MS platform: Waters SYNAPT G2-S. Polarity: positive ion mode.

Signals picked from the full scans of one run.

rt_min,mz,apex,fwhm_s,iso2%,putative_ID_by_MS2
10.74,341.098,4.2e2,16,-,
10.77,534.652,4.5e2,15,-,
10.80,547.155,4.2e2,20,-,
10.80,446.290,3.8e2,15,-,
10.80,259.255,3.7e2,24,-,
10.86,329.316,3.0e3,16,-,
10.89,523.260,6.6e2,11,-,
10.92,288.253,4.6e2,32,-,
10.92,577.506,4.1e2,17,-,
10.96,517.696,1.1e3,35,-,
10.96,395.254,4.0e2,26,-,
11.02,369.243,3.6e2,13,-,
11.11,503.680,4.6e3,27,-,
11.11,229.086,4.3e3,50,-,C14H13O3+
11.11,1006.351,3.5e3,31,-,C37H67N7O17P3S+
11.11,384.565,2.7e3,53,-,
11.11,566.732,6.4e2,6,-,
11.14,151.040,4.9e2,18,-,
11.14,175.133,3.7e2,26,-,
11.17,354.285,8.7e2,19,-,
11.17,1029.340,4.2e2,13,-,
11.21,1008.358,5.4e2,46,-,
11.21,410.287,4.1e2,35,-,
11.21,621.279,3.8e2,82,-,
11.26,343.230,4.0e2,32,-,
11.36,550.487,4.0e2,13,-,
11.39,327.238,4.3e2,24,-,
11.43,279.232,7.4e2,65,-,
11.43,284.332,6.7e2,31,-,
11.43,187.145,5.7e2,11,-,
11.43,345.244,4.2e2,13,-,
11.48,603.525,7.9e2,35,-,
11.51,857.519,8.3e2,19,-,
11.51,297.241,7.5e2,9,-,
11.51,417.339,4.8e2,15,-,
11.51,471.320,3.8e2,22,-,
11.54,341.306,3.7e2,33,-,
11.57,385.066,9.0e2,50,-,
11.57,569.300,7.8e2,17,-,
11.57,591.285,3.8e2,13,-,
11.61,1020.367,7.8e3,28,-,
11.61,510.687,7.6e3,28,-,
11.61,411.301,6.7e2,13,-,
11.61,882.515,6.4e2,28,-,
11.61,512.188,4.2e2,15,-,
11.61,410.028,3.7e2,22,-,
11.64,459.179,1.6e3,11,-,
11.64,479.276,1.4e3,15,-,
11.64,1042.349,1.1e3,24,-,
11.64,319.284,1.0e3,7,-,
11.64,421.223,6.0e2,11,-,
11.64,230.088,5.8e2,18,-,
11.64,304.300,5.4e2,26,-,
11.64,151.097,4.7e2,40,-,
11.64,770.119,4.1e2,13,-,
11.69,1022.355,7.4e2,20,-,
11.69,784.508,5.8e2,39,-,
11.69,103.076,4.0e2,50,-,
11.73,1021.370,3.4e3,28,-,
11.76,523.302,2.4e3,13,-,
11.76,363.310,2.3e3,19,-,
11.76,385.293,2.1e3,17,-,
11.76,595.319,1.0e3,10,-,
11.76,399.359,1.0e3,19,-,
11.76,136.062,9.3e2,18,-,
11.76,421.338,7.1e2,20,-,
11.76,401.265,6.3e2,32,-,
11.76,513.373,5.9e2,19,-,
11.76,400.361,5.8e2,15,-,
11.76,437.314,4.9e2,13,-,
11.76,596.314,4.5e2,11,-,
11.76,408.368,3.9e2,30,-,
11.79,296.295,1.5e3,24,-,
11.79,511.688,1.4e3,26,-,
11.79,503.204,9.1e2,21,-,
11.79,909.549,7.6e2,26,-,
11.79,265.253,3.9e2,60,-,
11.79,873.486,3.8e2,32,-,
11.79,524.296,3.7e2,6,-,
11.83,429.318,2.0e3,15,-,
11.83,407.337,2.0e3,13,-,
11.83,411.304,7.8e2,34,-,
11.83,583.301,5.6e2,21,-,
11.83,1030.342,5.2e2,24,-,
11.83,445.291,5.1e2,28,-,
11.86,567.328,1.3e3,22,-,
11.86,881.521,1.2e3,41,-,
11.91,468.389,1.1e3,24,-,
11.91,473.344,9.8e2,17,-,
11.91,469.393,6.5e2,17,-,
11.91,386.297,5.0e2,24,-,
11.91,884.538,4.9e2,15,-,
11.91,771.611,4.3e2,21,-,
11.91,496.420,4.0e2,32,-,
11.91,883.542,3.8e2,19,-,
11.95,645.334,1.5e3,17,-,
11.95,892.542,1.4e3,11,-,
11.95,512.416,1.3e3,11,-,
11.95,451.362,7.1e2,17,-,
11.95,936.569,6.9e2,20,-,
11.95,105.034,5.3e2,19,-,
11.95,517.370,5.1e2,34,-,
11.95,667.316,4.9e2,17,-,
11.95,459.309,4.6e2,40,-,
11.98,848.516,1.7e3,13,-,
11.98,556.439,1.2e3,19,-,
12.01,600.469,1.0e3,15,-,
12.01,577.305,8.4e2,17,-,
12.01,760.461,6.6e2,15,-,
12.01,688.518,5.1e2,7,-,
12.01,644.494,4.4e2,26,-,
12.01,281.248,4.3e2,116,-,
12.01,445.295,4.1e2,22,-,
12.05,804.490,1.2e3,24,32,
12.05,299.160,5.8e2,25,-,
12.05,336.129,5.1e2,32,-,
12.10,399.250,3.3e3,36,-,
12.10,98.976,1.1e3,19,-,
12.10,893.536,5.0e2,20,-,
12.10,383.277,4.7e2,15,-,
12.10,885.539,4.7e2,11,-,
12.10,523.355,3.8e2,42,-,
12.13,627.323,1.3e3,17,-,
12.13,325.213,7.4e2,38,-,
12.13,643.317,6.7e2,13,-,
12.13,425.320,6.7e2,21,-,
12.13,622.335,6.3e2,11,-,
12.13,910.556,5.9e2,15,-,
12.13,427.305,4.0e2,11,-,
12.13,91.055,3.9e2,34,-,
12.17,518.197,3.5e3,23,-,
12.17,892.549,7.7e2,23,-,
12.17,1054.363,5.3e2,22,-,
12.17,595.323,5.1e2,45,-,
12.17,425.371,4.7e2,30,-,
12.17,1057.363,3.9e2,13,-,
12.20,1034.382,7.5e3,25,16,
12.20,651.530,9.7e2,32,-,
12.20,859.537,6.1e2,15,-,
12.20,556.446,5.7e2,40,-,
12.20,649.300,5.3e2,8,-,
12.23,149.024,1.4e3,45,-,
12.23,415.321,5.5e2,58,-,
12.23,421.232,4.7e2,30,-,
12.23,981.596,3.6e2,36,-,
12.27,517.695,6.5e3,25,-,
12.27,1056.364,9.0e2,23,-,
12.27,936.559,7.6e2,11,-,
12.27,453.282,7.2e2,19,-,
12.27,595.313,6.7e2,34,-,
12.27,923.507,5.8e2,21,-,
12.27,377.326,5.7e2,11,-,
12.27,417.337,5.1e2,15,-,
12.27,766.660,4.8e2,17,-,
12.27,604.333,4.2e2,25,-,
12.32,603.323,1.3e3,13,-,
12.32,647.297,5.0e2,23,-,
12.35,882.521,9.9e2,40,-,
12.35,339.228,5.4e2,15,-,
12.35,365.136,5.2e2,42,-,
12.35,163.076,5.1e2,19,-,
12.35,297.298,3.8e2,25,-,
12.39,282.279,5.2e2,73,-,
12.39,583.319,5.1e2,27,-,
12.39,329.317,4.9e2,46,-,
12.39,385.566,4.7e2,21,-,
12.39,519.194,4.4e2,23,-,
12.39,187.145,3.9e2,25,-,
12.42,335.125,2.0e3,23,-,
12.42,299.162,7.0e2,40,-,
12.42,614.445,3.9e2,17,-,
12.42,327.235,3.7e2,21,-,
12.45,621.334,1.7e3,40,-,
12.45,467.376,6.2e2,19,-,
12.45,832.501,4.2e2,21,-,
12.49,332.331,4.6e3,36,-,
12.49,643.315,5.6e2,15,-,
12.49,383.278,4.7e2,15,-,
12.49,837.557,4.0e2,32,-,
12.54,304.301,4.4e2,17,-,
12.54,810.562,4.2e2,19,-,
12.54,796.518,3.9e2,27,-,
12.58,722.500,5.4e2,17,-,
12.58,678.481,5.0e2,36,-,
12.58,766.534,4.4e2,38,-,
12.61,329.251,9.4e2,151,-,
12.61,590.422,7.8e2,13,-,
12.61,619.315,7.5e2,17,-,
12.61,499.356,4.6e2,41,-,
12.61,284.293,3.7e2,17,-,
12.64,597.333,2.3e3,15,-,
12.64,402.358,9.7e2,19,-,
12.64,897.480,7.0e2,19,-,
12.64,228.232,4.1e2,19,-,
12.64,814.549,3.8e2,15,-,
12.68,551.505,7.7e2,23,-,
12.68,806.494,5.6e2,51,-,
12.68,502.373,4.2e2,40,-,
12.68,604.324,4.1e2,8,-,
12.68,369.297,4.0e2,27,-,
12.68,905.504,3.9e2,30,-,
12.68,767.532,3.7e2,17,-,
12.71,507.308,6.9e2,11,-,
12.76,285.334,2.7e3,40,-,
12.76,822.528,5.9e2,97,-,
12.76,518.202,5.9e2,15,-,
12.76,371.324,5.8e2,9,-,
12.76,639.498,4.9e2,47,-,
12.76,833.512,4.5e2,49,-,
12.76,372.347,4.3e2,46,-,
12.80,391.342,1.1e3,17,-,
12.80,786.521,7.6e2,21,-,
12.80,413.291,5.2e2,15,-,
12.80,563.502,4.7e2,55,-,
12.80,347.316,4.4e2,17,-,
12.80,911.558,4.3e2,60,-,
12.80,614.482,4.3e2,27,-,
12.83,579.322,1.8e3,11,-,
12.83,604.534,1.2e3,45,-,
12.83,601.304,8.2e2,13,-,
12.83,551.333,8.0e2,11,-,
12.83,650.521,4.7e2,31,-,
12.83,427.306,4.5e2,59,-,
12.83,911.724,4.3e2,19,-,
12.83,835.524,3.9e2,41,-,
12.83,658.508,3.7e2,36,-,
12.86,427.391,1.4e3,7,-,
12.86,283.263,1.1e3,130,-,
12.86,333.335,1.0e3,44,-,
12.86,908.523,1.0e3,13,-,
12.86,898.491,5.2e2,42,-,
12.86,392.344,4.9e2,11,-,
12.86,357.276,4.5e2,65,-,
12.86,299.258,4.2e2,25,-,
12.86,579.532,4.1e2,21,-,
12.86,1188.533,4.0e2,15,-,
12.86,468.379,3.7e2,25,-,
12.90,313.274,1.9e3,111,-,
12.90,630.548,1.3e3,30,-,
12.90,324.327,1.0e3,21,-,
12.90,413.325,5.8e2,21,-,
12.90,860.534,5.5e2,43,-,
12.90,452.395,5.0e2,9,-,
12.90,702.535,3.7e2,17,-,
12.95,599.503,3.6e4,122,-,
12.95,594.764,9.8e2,21,-,
12.95,496.420,7.2e2,47,-,
12.95,327.234,4.7e2,34,-,
12.95,591.502,4.3e2,17,-,
12.95,793.675,4.2e2,35,-,
12.99,784.512,2.7e3,67,-,
12.99,465.355,8.7e2,29,-,
12.99,600.472,6.4e2,11,-,
12.99,795.515,5.2e2,46,-,
12.99,691.510,4.7e2,34,-,
12.99,869.721,4.3e2,21,-,
12.99,688.518,4.0e2,41,-,
12.99,549.415,4.0e2,17,-,
12.99,738.508,3.7e2,27,-,
13.02,623.504,1.8e3,96,-,
13.02,465.361,8.4e2,45,-,
13.02,644.494,8.1e2,29,-,
13.02,928.718,7.8e2,27,-,
13.02,590.428,7.2e2,19,-,
13.02,540.446,7.1e2,15,-,
13.02,637.517,6.8e2,61,-,
13.02,546.401,5.9e2,36,-,
13.02,832.520,4.9e2,21,-,
13.02,350.254,4.7e2,34,-,
13.02,888.570,4.3e2,15,-,
13.02,547.401,3.7e2,27,-,
13.05,343.296,1.1e3,108,-,
13.05,600.467,9.8e2,49,-,
13.05,924.499,6.8e2,23,-,
13.05,111.092,4.8e2,38,-,
13.05,804.601,4.2e2,19,-,
13.09,551.501,1.2e3,84,-,
13.09,628.499,6.6e2,11,-,
13.09,738.519,6.0e2,27,-,
13.09,584.473,5.7e2,34,-,
13.09,1188.514,5.5e2,35,-,
13.09,721.480,5.4e2,88,-,
13.12,587.503,2.2e3,130,-,
13.12,785.514,1.3e3,45,-,
13.12,813.545,9.9e2,40,-,
13.12,895.528,7.0e2,13,-,
13.12,333.279,5.6e2,29,-,
13.12,900.516,5.4e2,36,-,
13.12,269.226,4.8e2,53,-,
13.12,603.318,4.0e2,15,-,
13.18,611.349,5.7e3,19,-,
13.18,589.481,8.5e2,31,-,
13.18,251.047,8.1e2,25,-,
13.18,873.485,8.0e2,31,-,
13.18,1034.389,6.7e2,17,-,
13.18,834.531,6.4e2,31,-,
13.18,513.377,5.5e2,15,-,
13.18,672.526,4.8e2,32,-,
13.18,439.345,4.7e2,15,-,
13.18,760.517,4.6e2,23,-,
13.21,284.331,1.1e4,45,-,
13.21,339.289,1.8e3,114,-,
13.21,633.330,1.6e3,11,-,
13.21,363.310,1.0e3,45,-,
13.21,737.510,7.4e2,57,-,
13.21,424.363,3.7e2,17,-,
13.24,624.506,9.8e2,51,-,
13.24,468.384,8.9e2,45,-,
13.24,407.336,7.4e2,40,-,
13.24,325.215,5.2e2,45,-,
13.24,795.688,3.8e2,42,-,
13.24,327.238,3.7e2,23,-,
13.24,656.509,3.7e2,36,-,
13.28,950.797,5.5e2,23,-,
13.28,441.321,4.6e2,65,-,
13.28,579.524,4.4e2,31,-,
13.28,480.376,3.7e2,19,-,
13.31,369.351,7.5e2,40,-,
13.31,513.370,6.2e2,35,-,
13.31,787.583,6.2e2,27,-,
13.31,945.708,4.9e2,40,-,
13.31,641.510,4.7e2,74,-,
13.31,613.344,4.7e2,13,-,
13.31,443.339,3.7e2,31,-,
13.34,620.779,9.8e2,25,-,
13.34,649.517,8.9e2,97,-,
13.34,630.538,7.8e2,21,-,
13.34,798.527,7.3e2,101,-,
13.34,523.472,5.6e2,126,-,
13.34,787.527,4.5e2,71,-,
13.34,871.735,4.5e2,13,-,
13.40,593.338,3.4e3,11,-,
13.40,615.321,1.7e3,13,-,
13.40,591.494,5.8e2,45,-,
13.40,631.293,5.8e2,28,-,
13.40,95.086,5.1e2,36,-,
13.43,360.363,2.3e3,38,-,
13.43,427.387,6.5e2,41,-,
13.43,338.342,5.1e2,74,-,
13.43,314.277,4.6e2,79,-,
13.43,903.492,4.3e2,30,-,
13.43,252.197,4.1e2,38,-,
13.47,151.097,4.7e2,92,-,
13.47,293.212,4.3e2,55,-,
13.47,796.512,3.8e2,25,-,
13.50,614.488,6.7e2,19,-,
13.50,342.308,5.6e2,25,-,
13.50,254.211,5.5e2,34,-,
13.53,280.097,1.0e3,67,-,
13.53,658.516,7.0e2,21,-,
13.53,310.310,5.4e2,70,-,
13.53,583.319,4.5e2,54,-,
13.59,810.527,6.6e3,88,-,PS 38:5; C44H76NO10P [M+H]+
13.59,702.536,7.9e2,17,-,
13.59,658.508,7.4e2,40,-,
13.59,964.798,7.3e2,36,-,
13.59,835.529,7.3e2,54,-,
13.59,570.458,7.2e2,56,-,
13.59,922.768,6.7e2,13,-,
13.59,124.965,6.0e2,61,-,
13.59,901.508,5.4e2,52,-,
13.59,923.488,5.2e2,17,-,
13.59,904.761,4.9e2,61,-,
13.59,945.771,4.6e2,17,-,
13.59,947.798,4.2e2,48,-,
13.59,869.512,4.1e2,49,-,
13.59,383.312,4.1e2,13,-,
13.59,906.776,3.8e2,19,-,
13.59,795.525,3.7e2,29,-,
13.59,133.086,3.6e2,21,-,
13.62,626.522,1.9e4,114,-,
13.62,133.065,3.5e3,17,-,
13.62,179.070,1.1e3,19,-,
13.62,512.416,8.4e2,19,-,
13.62,643.528,7.8e2,80,-,
13.62,639.534,6.6e2,13,-,
13.62,494.391,6.5e2,38,-,
13.62,526.428,5.4e2,30,-,
13.62,573.487,5.2e2,105,-,
13.62,901.711,4.7e2,46,-,
13.62,746.559,4.4e2,23,-,
13.62,953.739,4.0e2,23,-,
13.62,730.568,4.0e2,17,-,
13.65,161.060,1.1e4,34,-,C10H9O2+
13.65,929.513,7.9e2,25,-,
13.65,663.452,6.4e2,68,-,
13.65,930.742,5.6e2,27,-,
13.65,269.227,4.6e2,30,-,
13.65,195.123,3.8e2,44,-,
13.69,550.491,1.3e3,139,-,
13.69,787.587,4.9e2,32,-,
13.69,311.256,4.8e2,13,-,
13.69,399.324,4.5e2,23,-,
13.72,625.519,4.3e4,114,-,
13.72,812.548,1.8e3,13,-,
13.72,343.296,1.1e3,80,-,
13.72,895.534,9.5e2,34,-,
13.72,882.506,7.8e2,23,-,
13.72,367.336,6.9e2,59,-,
13.72,507.403,6.8e2,17,-,
